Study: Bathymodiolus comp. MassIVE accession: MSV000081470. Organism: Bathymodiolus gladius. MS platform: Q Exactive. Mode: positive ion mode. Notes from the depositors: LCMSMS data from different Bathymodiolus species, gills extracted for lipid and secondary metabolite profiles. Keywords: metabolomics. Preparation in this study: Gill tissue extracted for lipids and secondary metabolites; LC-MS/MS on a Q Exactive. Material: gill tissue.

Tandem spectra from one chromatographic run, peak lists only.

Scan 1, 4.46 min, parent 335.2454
-----
89.0604 0.025
98.9846 0.066
238.2165 0.566
241.9179 0.064
249.1010 0.023
262.8734 0.198
274.1930 1.000
275.1960 0.065
288.8538 0.034
289.1308 0.151
303.1422 0.088
306.8627 0.161
307.1440 0.021
324.8352 0.024
-----

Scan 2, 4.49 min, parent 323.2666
-----
59.0499 0.425
73.0655 0.041
101.0601 0.089
112.9577 0.303
115.0757 0.042
117.0915 0.037
123.9738 0.031
130.9682 0.102
131.0699 0.144
169.9603 0.032
205.8847 0.046
221.9508 0.030
223.8963 0.096
228.9004 0.102
232.8356 0.035
233.8808 0.079
246.9108 0.248
251.9009 0.047
256.8800 0.123
262.2142 1.000
263.2186 0.042
294.8362 0.416
294.8712 0.043
295.8380 0.034
298.8734 0.110
300.8694 0.073
308.2436 0.043
323.2680 0.140
-----

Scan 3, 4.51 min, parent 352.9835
-----
57.0708 0.020
58.9299 0.021
59.0499 0.212
60.0534 0.022
87.0443 0.029
95.0865 0.021
101.0601 0.508
102.0633 0.189
109.1010 0.021
117.0917 0.026
127.0326 1.000
128.0402 0.084
139.0150 0.194
168.0763 0.033
196.9750 0.037
198.9717 0.042
201.0569 0.379
202.0609 0.024
217.0192 0.029
254.8854 0.031
266.8954 0.076
274.9788 0.279
275.9838 0.027
276.8706 0.119
276.9777 0.103
292.1774 0.090
292.9088 0.026
352.9840 0.244
-----

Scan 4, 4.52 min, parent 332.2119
-----
98.9846 0.464
100.9887 0.017
176.9893 0.046
260.8748 0.061
261.8563 0.017
269.2669 0.046
270.2700 0.165
271.2742 0.020
286.8538 0.022
303.8681 0.024
304.8647 0.063
322.8387 0.019
332.2123 1.000
-----

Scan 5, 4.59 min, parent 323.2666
-----
59.0500 0.502
73.0654 0.041
101.0598 0.100
112.9577 0.225
115.0754 0.032
117.0912 0.040
121.1010 0.031
130.9683 0.114
131.0702 0.127
185.9744 0.035
187.9704 0.037
205.8843 0.035
221.9503 0.037
223.8956 0.109
228.8990 0.081
233.8802 0.086
246.9097 0.188
250.8855 0.036
251.9004 0.038
256.8799 0.127
262.2141 1.000
263.2187 0.074
276.8252 0.042
294.8353 0.399
294.8700 0.040
298.8717 0.114
300.8676 0.043
323.2669 0.161
-----

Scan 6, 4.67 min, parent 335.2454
-----
57.0707 0.021
98.9848 0.032
109.0285 0.020
238.2166 0.569
239.2204 0.029
241.9173 0.081
249.1017 0.027
262.8733 0.153
266.8779 0.022
274.1930 1.000
275.1964 0.030
288.8515 0.026
289.1300 0.187
290.1114 0.021
298.8730 0.021
303.1406 0.116
306.8641 0.118
307.1430 0.023
324.8350 0.027
-----

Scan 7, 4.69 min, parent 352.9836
-----
59.0499 0.285
69.0704 0.024
71.0862 0.026
87.0447 0.023
89.0605 0.034
101.0601 0.496
102.0634 0.139
103.0643 0.025
114.0247 0.021
127.0326 1.000
128.0405 0.045
129.1013 0.024
139.0158 0.212
168.0771 0.033
198.9716 0.034
201.0566 0.358
202.0638 0.027
236.8752 0.022
241.9185 0.028
274.9784 0.209
275.9843 0.023
276.8697 0.156
276.9772 0.131
292.1777 0.046
324.8373 0.030
352.9842 0.305
-----

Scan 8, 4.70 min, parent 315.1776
-----
124.9695 0.020
174.9393 0.020
176.8677 0.025
190.0726 0.039
218.0673 0.049
223.8952 0.020
238.8673 0.036
254.2112 0.476
254.2475 0.429
255.2146 0.032
255.2507 0.033
256.8787 0.279
257.8806 0.026
269.1326 0.041
269.2672 0.024
282.8580 0.080
300.8687 0.283
301.0599 0.012
301.8696 0.046
315.1773 1.000
-----

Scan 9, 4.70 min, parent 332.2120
-----
98.9846 0.467
100.9886 0.019
176.9892 0.043
260.8747 0.056
268.2639 0.018
269.2670 0.044
270.2698 0.168
271.2740 0.018
286.8542 0.022
303.8684 0.024
304.8650 0.073
322.8394 0.017
332.2123 1.000
-----

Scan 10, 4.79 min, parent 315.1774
-----
58.0656 0.010
124.9695 0.010
149.9608 0.010
176.8675 0.025
190.0720 0.034
218.0672 0.049
238.8676 0.046
254.2111 0.502
254.2475 0.458
255.2145 0.031
255.2505 0.033
256.8788 0.292
257.8816 0.042
269.1322 0.046
269.2661 0.027
282.8581 0.066
283.8592 0.011
300.8687 0.283
301.8694 0.055
315.1773 1.000
-----

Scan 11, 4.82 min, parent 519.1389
-----
73.0473 0.100
91.0579 0.337
149.0449 0.164
167.0554 0.478
223.0641 0.029
225.0427 0.080
239.0941 0.070
281.0499 0.107
299.0616 1.000
300.0627 0.147
344.9754 0.331
345.9749 0.023
355.0686 0.025
359.0277 0.198
415.0354 0.033
447.2924 0.077
459.2899 0.020
-----

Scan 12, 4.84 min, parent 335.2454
-----
84.9604 0.020
98.9846 0.026
149.0242 0.025
223.9084 0.023
238.2164 0.611
239.2201 0.030
241.9179 0.100
249.1010 0.023
262.8735 0.154
274.1930 1.000
275.1977 0.070
288.8547 0.028
289.1294 0.210
303.1434 0.091
306.8626 0.157
307.1429 0.060
324.8367 0.074
335.2492 0.030
-----

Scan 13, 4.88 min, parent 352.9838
-----
59.0499 0.279
101.0601 0.457
102.0634 0.187
109.1021 0.027
115.0757 0.024
127.0326 1.000
128.0406 0.051
139.0155 0.211
168.0773 0.025
184.8915 0.025
194.7930 0.025
197.8278 0.022
198.9720 0.026
201.0562 0.350
202.0642 0.026
258.0986 0.023
266.8959 0.023
274.9790 0.271
275.9825 0.051
276.8697 0.146
276.9768 0.144
311.9033 0.029
324.8344 0.037
352.9834 0.299
-----

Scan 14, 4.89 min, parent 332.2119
-----
98.9846 0.447
100.9886 0.019
176.9893 0.047
259.8770 0.022
260.8751 0.056
268.2641 0.022
269.2671 0.054
270.2696 0.187
271.2726 0.020
286.8546 0.017
303.8683 0.023
304.8651 0.076
332.2122 1.000
-----

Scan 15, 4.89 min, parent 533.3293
-----
61.0349 0.011
65.9918 0.012
387.0044 0.014
487.3249 0.070
533.3307 1.000
-----

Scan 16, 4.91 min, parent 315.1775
-----
57.0705 0.011
176.8676 0.025
190.0719 0.034
218.0676 0.050
238.8671 0.040
254.2110 0.425
254.2473 0.438
255.1578 0.011
255.2143 0.031
255.2502 0.031
256.8787 0.308
257.8799 0.040
259.8581 0.011
261.8544 0.010
269.1318 0.056
269.2651 0.020
282.8579 0.079
300.8686 0.289
301.0567 0.009
301.8705 0.054
315.1772 1.000
-----

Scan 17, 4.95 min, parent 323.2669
-----
57.0342 0.022
59.0499 0.407
98.9851 0.026
101.0600 0.085
112.9578 0.238
115.0758 0.038
117.0911 0.043
130.9683 0.103
131.0701 0.074
135.0798 0.021
221.9503 0.027
223.8953 0.087
228.8988 0.086
233.8794 0.038
246.9109 0.138
250.8455 0.022
256.8791 0.090
262.2141 1.000
262.2411 0.036
263.2184 0.038
282.8578 0.027
294.8362 0.342
294.8712 0.038
298.8735 0.089
300.8687 0.071
308.2398 0.035
313.9000 0.025
323.2655 0.177
-----

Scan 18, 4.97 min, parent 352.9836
-----
59.0499 0.213
87.0445 0.042
95.0862 0.024
101.0601 0.487
102.0634 0.176
105.9390 0.027
117.0912 0.040
127.0326 1.000
128.0403 0.056
139.0154 0.232
198.0042 0.022
198.9719 0.052
201.0567 0.326
266.8959 0.103
272.8731 0.032
274.9794 0.290
275.9815 0.030
276.8699 0.144
276.9771 0.116
311.9029 0.027
352.9848 0.375
-----

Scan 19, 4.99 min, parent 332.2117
-----
98.9845 0.405
100.9887 0.022
176.9890 0.041
260.8747 0.060
268.2638 0.026
269.2669 0.056
270.2697 0.191
286.8539 0.021
303.8679 0.021
304.8646 0.066
332.2122 1.000
-----

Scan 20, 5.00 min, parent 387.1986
-----
59.0612 0.445
60.0817 0.097
149.0238 0.057
212.9523 0.030
247.0947 0.060
263.0894 0.080
274.9525 0.168
278.8700 0.050
287.1463 1.000
288.1497 0.054
297.1670 0.025
387.1973 0.665
-----

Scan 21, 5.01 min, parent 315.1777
-----
124.9693 0.012
149.9613 0.011
172.9926 0.009
174.9392 0.009
176.8680 0.031
190.0720 0.032
218.0672 0.042
223.8958 0.021
233.8794 0.011
238.8677 0.038
254.2113 0.449
254.2475 0.452
255.1571 0.020
255.2144 0.028
255.2516 0.046
256.8789 0.300
257.8796 0.041
269.1328 0.042
269.2659 0.025
282.8582 0.084
300.8687 0.283
301.8703 0.042
302.8663 0.010
315.1774 1.000
-----

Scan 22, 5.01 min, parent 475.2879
-----
52.9740 0.009
89.0601 0.016
148.0598 0.012
429.2808 0.068
475.2870 1.000
-----

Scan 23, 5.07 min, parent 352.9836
-----
59.0499 0.329
67.0394 0.216
87.0446 0.028
101.0601 0.509
102.0634 0.203
117.0908 0.044
127.0326 1.000
128.0403 0.061
139.0150 0.255
198.9730 0.045
201.0567 0.292
202.0653 0.039
241.9189 0.033
254.8851 0.036
266.8937 0.053
272.8733 0.032
273.9874 0.027
274.9789 0.405
275.9835 0.034
276.8711 0.140
276.9774 0.173
291.2472 0.035
324.8376 0.037
352.9846 0.375
-----

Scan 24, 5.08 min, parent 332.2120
-----
66.9674 0.018
98.9846 0.443
100.9886 0.017
176.9890 0.032
259.8786 0.020
260.8747 0.065
261.8565 0.017
268.2635 0.024
269.2673 0.058
270.2698 0.190
271.2731 0.018
286.8542 0.022
303.8671 0.031
304.8645 0.082
332.2123 1.000
-----

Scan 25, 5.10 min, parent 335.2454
-----
149.0238 0.028
238.2164 0.552
239.2196 0.025
241.9175 0.069
249.1018 0.035
262.8738 0.133
266.8780 0.030
274.1930 1.000
275.1990 0.052
289.1294 0.138
303.1412 0.065
306.8623 0.126
307.1425 0.029
324.8362 0.064
-----

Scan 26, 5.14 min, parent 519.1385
-----
66.9879 0.135
73.0473 0.079
91.0578 0.313
149.0450 0.151
167.0554 0.452
223.0634 0.034
225.0416 0.022
239.0951 0.107
281.0497 0.138
299.0615 1.000
300.0623 0.103
344.9763 0.242
359.0284 0.134
415.0372 0.026
429.2832 0.024
447.2934 0.060
-----

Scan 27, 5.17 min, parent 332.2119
-----
66.9650 0.026
98.9846 0.416
100.9887 0.019
176.9887 0.030
259.8780 0.021
260.8749 0.056
268.2632 0.020
269.2668 0.050
270.2698 0.203
271.2720 0.021
303.8682 0.023
304.8645 0.081
332.2123 1.000
-----

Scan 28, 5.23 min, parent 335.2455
-----
98.9847 0.030
238.2163 0.604
238.2391 0.025
239.2195 0.031
241.9187 0.063
249.1039 0.030
262.8734 0.145
272.8753 0.021
274.1928 1.000
275.1967 0.076
288.8519 0.059
289.1315 0.177
298.8729 0.021
303.1417 0.084
306.8624 0.196
307.1430 0.021
324.8354 0.034
-----

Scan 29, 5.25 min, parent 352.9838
-----
57.0706 0.029
59.0499 0.296
66.9322 0.249
69.0705 0.027
71.0861 0.028
72.0812 0.027
101.0600 0.530
102.0635 0.184
123.9187 0.029
127.0325 1.000
128.0407 0.039
139.0155 0.294
168.0767 0.035
196.9746 0.034
201.0563 0.335
266.8957 0.031
274.9784 0.267
275.9855 0.034
276.8703 0.169
276.9762 0.112
291.2485 0.032
309.3082 0.028
309.9727 0.031
352.9850 0.348
-----

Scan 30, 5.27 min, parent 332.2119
-----
66.9742 0.024
98.9846 0.436
100.9887 0.020
176.9891 0.042
259.8784 0.019
260.8751 0.061
268.2625 0.022
269.2670 0.059
270.2698 0.231
271.2729 0.024
286.8530 0.027
303.8656 0.029
304.8643 0.082
332.2123 1.000
-----

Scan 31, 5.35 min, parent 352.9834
-----
59.0500 0.253
71.0861 0.029
80.0130 0.026
81.0702 0.045
87.0447 0.029
101.0602 0.585
102.0633 0.192
117.0912 0.044
127.0325 1.000
128.0402 0.060
139.0152 0.250
168.0767 0.047
198.9717 0.035
201.0564 0.388
214.8691 0.030
266.8953 0.031
274.9790 0.392
275.9820 0.054
276.8704 0.234
276.9760 0.162
290.0521 0.038
291.2487 0.042
311.9036 0.030
324.8344 0.037
352.9846 0.337
-----

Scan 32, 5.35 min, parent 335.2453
-----
57.0707 0.034
98.9847 0.033
149.0233 0.031
173.0220 0.027
238.2163 0.563
239.2210 0.033
241.9175 0.084
249.1013 0.032
262.8737 0.188
266.8794 0.021
274.1931 1.000
275.1971 0.079
288.8539 0.032
289.1300 0.171
303.1409 0.072
306.8633 0.133
307.1439 0.026
324.8355 0.077
-----

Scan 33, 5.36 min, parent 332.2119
-----
67.0316 0.022
98.9845 0.358
176.9889 0.036
259.8769 0.019
260.8748 0.067
268.2627 0.018
269.2666 0.058
270.2697 0.216
271.2736 0.018
286.8538 0.017
303.8657 0.026
304.8642 0.075
332.2121 1.000
-----

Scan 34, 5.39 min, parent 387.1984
-----
57.0707 0.027
59.0612 0.473
60.0816 0.116
89.0601 0.034
149.0236 0.085
191.0315 0.022
212.9518 0.027
229.1043 0.028
247.0941 0.062
256.9420 0.030
263.0898 0.068
274.9529 0.261
278.8683 0.027
285.0109 0.020
287.1463 1.000
288.1501 0.057
297.1674 0.055
387.1968 0.652
-----

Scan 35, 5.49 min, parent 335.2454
-----
136.0754 0.027
149.0229 0.023
182.0812 0.030
238.2163 0.519
238.2391 0.024
239.2206 0.025
241.9179 0.080
262.8736 0.138
274.1929 1.000
275.1978 0.060
288.8539 0.030
289.1314 0.113
303.1414 0.078
306.8631 0.147
324.8357 0.065
-----

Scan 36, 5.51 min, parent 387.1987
-----
57.0707 0.020
59.0612 0.381
60.0816 0.103
149.0238 0.103
212.9523 0.050
247.0946 0.067
255.1562 0.030
263.0899 0.084
274.9534 0.217
278.8682 0.052
287.1461 1.000
297.1679 0.058
387.1968 0.575
-----

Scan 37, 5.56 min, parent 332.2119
-----
98.9845 0.418
100.9885 0.019
176.9885 0.044
259.8777 0.021
260.8742 0.068
268.2645 0.030
269.2668 0.069
270.2697 0.231
271.2715 0.023
286.8536 0.020
303.8677 0.028
304.8647 0.086
332.2122 1.000
-----

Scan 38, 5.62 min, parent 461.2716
-----
63.8921 0.006
89.0600 0.008
91.0579 0.013
119.0857 0.175
120.0887 0.017
135.0801 0.037
141.0195 0.007
167.0035 0.008
229.1045 0.013
265.1377 0.008
267.1338 0.009
287.1455 0.016
313.1976 0.013
347.9982 0.008
359.0264 0.045
371.2404 0.029
372.8861 0.008
387.6812 0.007
389.2486 0.048
401.2516 0.012
434.3953 0.009
461.2700 1.000
-----

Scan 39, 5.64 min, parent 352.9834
-----
57.0343 0.033
59.0499 0.293
86.0061 0.028
87.0445 0.034
101.0600 0.741
102.0634 0.264
125.1327 0.028
127.0325 1.000
128.0402 0.117
139.0152 0.302
196.9735 0.048
198.9701 0.040
201.0567 0.320
202.0648 0.028
247.2139 0.029
274.9782 0.333
275.9840 0.036
276.8697 0.249
276.9756 0.209
291.2467 0.035
352.9846 0.404
-----

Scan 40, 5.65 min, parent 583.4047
-----
59.0499 0.196
99.0444 0.030
101.0600 1.000
114.9520 0.030
126.0551 0.033
191.2324 0.037
233.1577 0.031
462.2461 0.038
-----

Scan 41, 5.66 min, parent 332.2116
-----
98.9846 0.409
100.9887 0.019
176.9892 0.036
259.8774 0.018
260.8755 0.069
268.2628 0.031
269.2661 0.072
270.2068 0.017
270.2698 0.274
271.2741 0.026
286.8550 0.027
303.8665 0.030
304.8649 0.082
332.2123 1.000
-----

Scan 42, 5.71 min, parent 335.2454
-----
136.0753 0.020
149.0233 0.023
165.0544 0.022
182.0821 0.028
238.2165 0.579
239.2198 0.034
241.9187 0.061
262.8742 0.146
274.1929 1.000
275.1966 0.034
288.8549 0.034
289.1322 0.127
299.2701 0.024
303.1395 0.118
306.8627 0.163
307.1413 0.023
324.8372 0.022
-----

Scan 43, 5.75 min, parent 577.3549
-----
51.0570 0.015
75.9998 0.016
91.0576 0.017
158.0545 0.016
216.1406 0.016
274.9711 0.018
287.1463 0.023
321.1390 0.016
436.4716 0.017
577.3544 1.000
-----

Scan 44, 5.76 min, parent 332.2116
-----
98.9845 0.418
100.9885 0.017
176.9889 0.042
259.8770 0.020
260.8747 0.070
268.2633 0.026
269.2662 0.069
270.2696 0.243
271.2727 0.027
286.8541 0.017
303.8672 0.018
304.8645 0.073
332.2120 1.000
-----

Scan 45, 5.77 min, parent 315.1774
-----
81.0702 0.019
172.9419 0.019
176.8674 0.027
190.0719 0.022
218.0673 0.045
238.8680 0.051
254.2109 0.485
254.2472 0.537
255.2146 0.040
255.2502 0.044
256.8787 0.331
257.8801 0.046
259.8583 0.012
261.8557 0.018
269.1333 0.039
269.2664 0.034
282.8585 0.082
300.8686 0.295
301.8689 0.039
315.1770 1.000
-----

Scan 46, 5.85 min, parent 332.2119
-----
59.0498 0.017
98.9845 0.409
100.9886 0.018
176.9890 0.041
259.8779 0.021
260.8746 0.074
261.8561 0.016
268.2633 0.025
269.2665 0.080
270.2695 0.287
271.2744 0.024
286.8544 0.024
303.8655 0.031
304.8639 0.068
332.2120 1.000
-----

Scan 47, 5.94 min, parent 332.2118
-----
98.9846 0.388
100.9888 0.020
176.9891 0.037
260.8750 0.068
268.2631 0.025
269.2667 0.067
270.2697 0.273
271.2726 0.026
286.8543 0.020
303.8671 0.020
304.8642 0.082
332.2122 1.000
-----

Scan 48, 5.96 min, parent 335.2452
-----
136.0757 0.021
223.9062 0.024
238.2164 0.591
239.2193 0.025
241.9184 0.101
249.1010 0.030
262.8726 0.169
274.1930 1.000
275.1969 0.061
288.8554 0.034
289.1306 0.171
294.0919 0.023
298.8726 0.025
299.2706 0.026
303.1413 0.110
306.8619 0.135
324.8346 0.058
-----

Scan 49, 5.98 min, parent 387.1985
-----
59.0611 0.445
60.0816 0.094
89.0601 0.031
149.0234 0.119
191.0320 0.021
212.9530 0.055
229.1042 0.021
247.0942 0.062
256.9424 0.072
263.0887 0.033
274.8732 0.020
274.9527 0.253
278.8692 0.050
287.1461 1.000
288.1518 0.054
297.1666 0.029
355.0718 0.024
387.1968 0.585
-----

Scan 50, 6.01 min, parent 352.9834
-----
57.0705 0.038
59.0499 0.269
72.0346 0.038
87.0444 0.032
92.0910 0.028
101.0600 0.638
102.0635 0.242
117.0914 0.034
127.0326 1.000
128.0405 0.072
139.0152 0.341
198.9701 0.036
201.0567 0.385
230.0346 0.032
260.8769 0.042
266.8950 0.033
270.8726 0.032
274.9789 0.430
275.9838 0.035
276.8716 0.120
276.9757 0.242
291.2472 0.109
292.1921 0.033
309.1185 0.053
352.9850 0.389
-----

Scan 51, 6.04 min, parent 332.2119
-----
98.9846 0.354
100.9888 0.019
176.9890 0.040
260.8748 0.068
268.2632 0.035
269.2670 0.081
270.2698 0.306
271.2724 0.036
272.2214 0.018
286.8543 0.027
303.8663 0.034
304.8645 0.083
332.2123 1.000
-----
